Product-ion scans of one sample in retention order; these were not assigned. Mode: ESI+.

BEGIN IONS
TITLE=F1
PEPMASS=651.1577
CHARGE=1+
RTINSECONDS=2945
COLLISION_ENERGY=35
271.1272 74
272.1738 100
273.1740 76
381.0388 4
435.3166 8
458.3659 7
469.1139 11
488.4851 6
490.5090 5
519.1398 15
520.1489 64
521.1414 64
558.3137 4
567.1577 14
635.3604 7
END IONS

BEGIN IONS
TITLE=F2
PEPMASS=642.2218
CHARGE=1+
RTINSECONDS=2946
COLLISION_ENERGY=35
252.2013 15
416.2921 7
434.2136 44
478.2070 12
598.1792 100
END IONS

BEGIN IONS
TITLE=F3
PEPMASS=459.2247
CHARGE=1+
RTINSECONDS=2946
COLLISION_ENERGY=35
135.0988 13
175.0381 23
193.0607 36
211.1199 100
423.0887 22
441.0513 20
END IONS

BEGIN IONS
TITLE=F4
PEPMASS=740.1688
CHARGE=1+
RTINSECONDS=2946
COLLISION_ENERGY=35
271.1259 100
272.1252 65
273.1262 45
435.1673 5
491.2088 7
519.1837 24
520.1829 35
521.1365 78
522.2051 10
652.3676 5
653.1602 26
695.2162 5
721.1610 8
END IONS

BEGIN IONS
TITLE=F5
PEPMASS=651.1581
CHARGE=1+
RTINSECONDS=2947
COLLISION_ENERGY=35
271.0459 100
272.0586 58
273.1332 47
435.1297 9
519.2133 15
520.6125 55
521.3341 65
567.1366 6
END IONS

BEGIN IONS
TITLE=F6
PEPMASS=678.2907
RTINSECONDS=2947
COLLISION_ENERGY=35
405.0111 28
438.9218 39
467.4755 36
552.5700 45
559.6629 53
608.9827 34
633.5485 69
635.2141 33
644.5671 31
645.7134 100
END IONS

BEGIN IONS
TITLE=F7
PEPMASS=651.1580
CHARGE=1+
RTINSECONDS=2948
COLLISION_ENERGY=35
271.1074 100
433.1780 6
519.1484 64
565.1126 6
END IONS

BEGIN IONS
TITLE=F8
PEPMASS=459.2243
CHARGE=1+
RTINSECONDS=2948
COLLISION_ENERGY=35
133.0934 5
135.0990 17
175.0531 22
193.0941 36
211.1344 100
423.2282 21
441.1446 21
END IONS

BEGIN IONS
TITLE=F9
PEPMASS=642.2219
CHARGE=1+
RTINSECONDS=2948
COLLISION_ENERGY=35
204.1472 6
252.1031 16
416.2119 7
434.1977 35
478.2474 17
598.2779 100
END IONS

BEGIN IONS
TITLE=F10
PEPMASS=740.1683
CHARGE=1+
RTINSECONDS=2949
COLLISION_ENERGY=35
271.1553 100
272.0788 61
273.0832 47
491.3484 7
519.1835 21
520.1945 36
521.1756 76
522.2819 9
652.3881 7
653.1740 26
654.2206 5
695.2693 4
721.1448 7
END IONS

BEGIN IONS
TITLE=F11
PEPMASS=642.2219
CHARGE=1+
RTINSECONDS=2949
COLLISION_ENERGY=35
252.1988 22
253.1229 7
416.2584 5
417.0844 5
434.2107 52
435.3463 30
460.1647 5
478.3068 15
479.3934 7
598.2289 100
599.2433 92
END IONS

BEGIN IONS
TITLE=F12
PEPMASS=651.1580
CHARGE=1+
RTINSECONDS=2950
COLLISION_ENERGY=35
271.0731 100
433.2081 5
519.1535 63
565.1063 6
END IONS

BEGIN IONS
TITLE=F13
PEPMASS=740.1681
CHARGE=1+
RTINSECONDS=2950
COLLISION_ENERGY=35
271.1332 100
272.1199 64
273.0696 49
274.1862 5
490.1685 4
491.2344 7
519.2476 29
520.3265 45
521.1688 73
522.1841 8
652.0880 4
653.1666 27
654.2352 5
695.1386 6
721.1515 9
END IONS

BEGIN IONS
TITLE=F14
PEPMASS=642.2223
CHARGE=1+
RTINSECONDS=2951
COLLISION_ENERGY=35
204.0963 4
234.1807 5
252.1057 19
416.2254 11
434.2203 48
435.3004 24
460.1970 5
478.2529 22
479.3151 8
598.2143 100
599.1951 79
END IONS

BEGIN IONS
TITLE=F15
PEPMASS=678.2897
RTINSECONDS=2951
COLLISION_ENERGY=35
251.0859 35
301.2424 17
373.1219 49
450.1304 29
486.3185 42
502.5541 71
584.3974 26
633.5578 47
660.4493 100
END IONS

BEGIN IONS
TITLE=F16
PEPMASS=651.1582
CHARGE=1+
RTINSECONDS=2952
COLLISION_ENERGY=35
271.0993 100
433.1412 5
519.1708 64
565.2056 6
END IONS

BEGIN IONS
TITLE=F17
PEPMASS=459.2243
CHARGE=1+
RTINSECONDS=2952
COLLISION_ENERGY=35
133.0391 5
135.1004 12
136.1210 7
175.0207 20
176.1661 19
189.0199 9
193.1107 28
194.1270 29
211.0396 100
212.0659 70
313.1221 11
423.2364 9
424.2329 22
441.2992 18
442.1985 26
END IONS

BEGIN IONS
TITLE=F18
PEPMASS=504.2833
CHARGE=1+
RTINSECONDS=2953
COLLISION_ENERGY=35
211.1640 16
458.5403 12
459.1572 100
END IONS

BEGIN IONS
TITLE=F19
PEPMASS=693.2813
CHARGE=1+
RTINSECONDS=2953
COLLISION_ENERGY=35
478.3033 13
504.1836 13
522.2438 6
536.2718 46
601.2659 7
633.2554 22
643.2492 13
657.3708 7
661.3558 100
674.4570 4
675.3818 11
END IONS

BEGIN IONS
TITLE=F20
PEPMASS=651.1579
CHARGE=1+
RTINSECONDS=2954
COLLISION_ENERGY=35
271.1190 100
433.1925 5
519.1646 70
565.0988 7
END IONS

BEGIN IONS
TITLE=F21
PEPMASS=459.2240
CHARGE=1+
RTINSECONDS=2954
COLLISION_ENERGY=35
133.0260 4
135.0229 15
136.0758 6
175.0862 25
176.1316 12
188.9858 8
193.0162 30
194.0058 24
211.0621 100
212.0389 62
313.2693 8
423.3585 13
424.2290 19
441.0009 14
442.0647 19
END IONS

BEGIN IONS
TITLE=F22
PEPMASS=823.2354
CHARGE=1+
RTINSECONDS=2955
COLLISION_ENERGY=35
271.0582 61
433.1193 8
519.1364 100
575.2446 8
805.3307 4
END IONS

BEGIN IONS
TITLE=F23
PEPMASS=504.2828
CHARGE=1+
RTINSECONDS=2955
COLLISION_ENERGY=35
211.1391 16
458.5479 9
459.1560 100
486.4305 6
END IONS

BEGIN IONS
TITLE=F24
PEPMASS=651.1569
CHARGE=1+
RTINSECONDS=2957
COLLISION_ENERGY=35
271.1327 100
433.1858 5
519.1548 69
565.1528 7
END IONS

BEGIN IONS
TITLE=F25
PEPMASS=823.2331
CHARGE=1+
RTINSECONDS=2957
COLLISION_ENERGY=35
271.1022 55
433.2045 8
519.1284 100
575.3177 8
END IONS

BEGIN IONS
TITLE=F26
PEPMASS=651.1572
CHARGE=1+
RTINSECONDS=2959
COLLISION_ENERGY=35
271.1454 100
433.1383 5
519.1665 71
565.1328 7
END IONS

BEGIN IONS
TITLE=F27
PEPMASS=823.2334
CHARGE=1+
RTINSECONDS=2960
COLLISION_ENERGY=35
271.0628 58
433.1254 8
519.1572 100
575.3184 8
END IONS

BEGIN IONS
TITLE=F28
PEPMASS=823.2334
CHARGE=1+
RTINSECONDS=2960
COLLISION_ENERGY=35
271.1200 49
433.1769 7
519.1632 100
575.2842 7
END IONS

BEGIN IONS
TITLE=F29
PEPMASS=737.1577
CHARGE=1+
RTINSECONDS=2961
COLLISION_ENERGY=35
271.1282 100
433.1497 4
489.2524 5
519.1409 56
651.1918 11
END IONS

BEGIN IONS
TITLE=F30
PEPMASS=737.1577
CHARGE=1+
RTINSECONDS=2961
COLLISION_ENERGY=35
271.1069 100
489.2408 6
519.1308 60
520.1948 4
651.1526 12
END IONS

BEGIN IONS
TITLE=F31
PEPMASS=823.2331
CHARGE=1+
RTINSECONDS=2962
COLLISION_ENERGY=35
271.1196 49
433.1711 7
519.1879 100
575.2465 7
END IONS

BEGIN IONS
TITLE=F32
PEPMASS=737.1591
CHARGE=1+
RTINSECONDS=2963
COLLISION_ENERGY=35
271.1056 100
433.2034 4
489.1744 5
519.1141 51
651.1998 10
END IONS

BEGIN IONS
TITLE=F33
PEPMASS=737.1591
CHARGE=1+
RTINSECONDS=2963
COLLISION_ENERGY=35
271.0781 100
272.1973 5
489.2439 5
519.1591 52
520.1871 5
605.1380 5
651.1212 10
END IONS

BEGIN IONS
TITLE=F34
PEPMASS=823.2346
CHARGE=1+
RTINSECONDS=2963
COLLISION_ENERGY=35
271.0911 49
433.2162 6
519.1413 100
575.2702 6
END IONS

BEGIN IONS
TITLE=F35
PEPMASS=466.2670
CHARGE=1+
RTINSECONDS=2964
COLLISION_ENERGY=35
137.1731 5
258.9531 17
292.7559 5
295.1006 100
312.8178 24
317.2343 72
330.1797 10
402.0232 4
423.2347 4
429.3045 6
431.2252 4
447.3799 9
448.3367 30
END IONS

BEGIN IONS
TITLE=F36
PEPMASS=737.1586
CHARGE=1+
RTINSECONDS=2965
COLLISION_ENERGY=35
271.0805 100
272.1990 5
489.1899 5
519.1523 53
520.1363 5
605.1575 13
651.1710 10
END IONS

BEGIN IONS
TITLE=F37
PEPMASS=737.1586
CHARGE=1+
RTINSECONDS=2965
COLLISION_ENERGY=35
271.0789 100
272.1039 82
273.0847 14
434.1694 4
490.2123 7
519.1636 22
520.1684 64
521.1238 17
605.1578 4
606.1893 18
607.1783 5
652.0156 17
653.2281 6
END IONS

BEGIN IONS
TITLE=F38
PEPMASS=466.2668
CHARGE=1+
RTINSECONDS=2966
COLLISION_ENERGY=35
258.3134 16
258.9624 27
295.0583 99
312.8090 17
317.1661 100
330.2248 4
349.7233 4
398.0674 8
430.3644 8
448.3306 44
449.0050 11
END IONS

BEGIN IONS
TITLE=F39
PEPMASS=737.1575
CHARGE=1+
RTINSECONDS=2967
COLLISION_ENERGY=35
271.0887 100
272.1137 80
273.1882 12
434.1910 4
490.1822 6
519.1679 22
520.1748 57
521.1777 13
605.4144 9
606.2065 28
607.2325 8
651.5720 6
652.2077 11
653.2563 5
END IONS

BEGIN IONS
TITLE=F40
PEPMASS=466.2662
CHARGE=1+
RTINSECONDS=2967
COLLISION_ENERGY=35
258.2008 17
258.9455 19
284.0265 4
294.2161 7
295.0465 95
313.0562 16
317.2985 100
398.2010 5
422.1548 4
448.3780 28
END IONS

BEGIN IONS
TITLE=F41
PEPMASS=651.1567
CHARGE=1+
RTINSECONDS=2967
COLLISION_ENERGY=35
271.0430 91
272.0618 61
273.1490 53
435.2876 6
519.1767 18
520.1557 28
521.2484 100
567.1918 12
END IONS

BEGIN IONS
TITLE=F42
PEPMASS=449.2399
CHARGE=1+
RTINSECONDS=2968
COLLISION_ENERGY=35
170.9714 6
274.0323 6
282.9883 4
298.0726 6
301.1792 13
323.9601 7
324.8791 13
328.0056 6
334.1590 4
341.3193 5
372.0398 6
383.1266 7
387.3817 6
388.3523 9
405.2630 15
431.3326 100
432.2821 4
434.4010 7
END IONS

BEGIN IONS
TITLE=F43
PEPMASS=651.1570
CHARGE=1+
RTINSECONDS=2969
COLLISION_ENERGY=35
271.0909 100
272.0811 65
273.1642 58
477.1864 6
519.1242 15
520.3358 30
521.1950 97
566.5931 5
567.2880 12
END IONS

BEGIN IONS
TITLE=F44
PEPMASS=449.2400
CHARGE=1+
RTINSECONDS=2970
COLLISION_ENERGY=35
223.9830 9
281.2576 5
287.1712 67
298.2837 57
305.1516 5
308.8890 6
313.9407 16
324.1830 28
353.3737 6
356.3127 6
369.2401 7
389.2444 7
402.7595 9
405.3846 27
407.3053 6
421.2638 5
422.1228 12
431.2235 100
END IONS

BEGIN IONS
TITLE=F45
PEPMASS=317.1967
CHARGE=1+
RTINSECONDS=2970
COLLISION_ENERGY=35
126.8963 5
128.9778 4
137.0248 47
144.9192 9
147.0598 8
162.9572 35
173.1279 4
180.8546 6
227.1449 5
245.1627 13
263.1986 49
281.1541 65
299.1495 100
END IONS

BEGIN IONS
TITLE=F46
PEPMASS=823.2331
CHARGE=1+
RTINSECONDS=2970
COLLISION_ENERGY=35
271.0256 62
272.1750 41
273.1638 11
433.2316 5
434.1199 5
519.1452 56
520.1482 100
521.2198 39
576.2905 11
806.3688 5
END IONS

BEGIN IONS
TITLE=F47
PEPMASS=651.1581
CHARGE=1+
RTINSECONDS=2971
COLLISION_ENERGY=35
271.0835 100
272.1040 73
273.1439 56
435.1723 4
519.2928 21
520.2642 36
521.1409 92
567.1411 14
635.2211 6
END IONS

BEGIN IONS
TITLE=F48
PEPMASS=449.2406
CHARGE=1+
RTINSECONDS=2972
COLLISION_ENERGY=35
185.2132 5
201.0622 8
223.2670 7
254.0161 6
275.2122 8
287.1757 100
298.1913 22
324.1732 21
363.1819 13
370.0317 9
388.9882 5
390.2913 4
405.2581 34
417.3168 6
421.2324 6
431.2733 41
440.6762 5
END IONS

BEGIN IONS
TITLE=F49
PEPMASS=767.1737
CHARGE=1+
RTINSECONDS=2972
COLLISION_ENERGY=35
258.0467 5
301.1312 100
463.1573 7
505.2202 6
519.2543 8
549.1595 59
681.1418 25
749.3742 6
END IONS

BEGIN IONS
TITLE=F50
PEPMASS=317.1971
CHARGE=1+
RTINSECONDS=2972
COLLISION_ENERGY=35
126.9266 6
128.9113 4
137.0447 47
144.8724 7
146.9998 10
162.8583 35
173.0108 5
245.1833 15
263.1586 57
281.1913 52
299.0790 100
END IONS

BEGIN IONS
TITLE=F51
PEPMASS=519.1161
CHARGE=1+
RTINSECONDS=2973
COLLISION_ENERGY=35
271.0970 100
433.1020 22
475.1098 5
END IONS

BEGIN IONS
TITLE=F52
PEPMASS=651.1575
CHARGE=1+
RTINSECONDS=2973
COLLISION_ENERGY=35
271.0997 100
433.1896 6
519.1342 65
565.1273 6
END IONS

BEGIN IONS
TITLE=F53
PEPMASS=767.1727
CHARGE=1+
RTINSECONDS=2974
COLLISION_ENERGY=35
258.1172 5
301.0995 100
463.1930 5
505.2085 5
519.2932 6
549.1550 67
681.1403 27
723.3067 4
749.3204 6
END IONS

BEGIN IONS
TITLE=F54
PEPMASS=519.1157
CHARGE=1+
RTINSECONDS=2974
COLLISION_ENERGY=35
271.1121 100
433.1653 24
475.2557 4
END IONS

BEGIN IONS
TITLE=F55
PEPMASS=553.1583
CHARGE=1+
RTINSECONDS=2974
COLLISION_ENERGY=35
287.2220 5
305.0728 100
359.0573 5
473.1406 12
491.2004 13
507.1325 5
517.1100 95
520.3741 15
521.3884 7
534.4885 18
535.3178 31
END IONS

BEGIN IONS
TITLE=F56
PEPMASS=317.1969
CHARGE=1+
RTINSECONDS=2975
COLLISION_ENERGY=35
128.9668 5
137.0137 46
144.9502 11
147.0630 6
162.8968 34
180.7811 4
227.1721 5
245.1777 13
263.1143 57
281.2537 44
299.1555 100
302.1757 5
END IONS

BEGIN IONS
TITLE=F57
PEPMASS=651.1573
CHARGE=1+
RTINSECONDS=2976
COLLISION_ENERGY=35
271.0918 100
433.1074 5
519.1286 66
565.1142 6
END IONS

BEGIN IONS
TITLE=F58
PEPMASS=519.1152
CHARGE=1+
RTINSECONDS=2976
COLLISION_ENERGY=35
271.0840 100
433.1635 24
END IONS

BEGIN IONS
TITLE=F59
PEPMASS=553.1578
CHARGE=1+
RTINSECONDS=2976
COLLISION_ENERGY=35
305.2358 86
473.2222 9
491.1823 14
499.1732 4
517.0596 100
520.3632 8
534.4391 12
535.1837 33
END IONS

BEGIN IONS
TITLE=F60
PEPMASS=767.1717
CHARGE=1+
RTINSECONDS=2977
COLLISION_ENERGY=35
258.0179 6
301.0870 100
463.0820 7
505.2137 6
519.2075 6
549.1545 64
681.2020 24
723.2100 5
749.3062 6
END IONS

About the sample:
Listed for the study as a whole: Petroselinum crispum, blank sample
MS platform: LTQ-FT (Thermo Fisher Scientific)
Sample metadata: cultivar: Paramount; treatment: cultivation shelf grown; tissue: shoot; organism: Petroselinum crispum
Data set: LC-MS analysis of parsley
Accession: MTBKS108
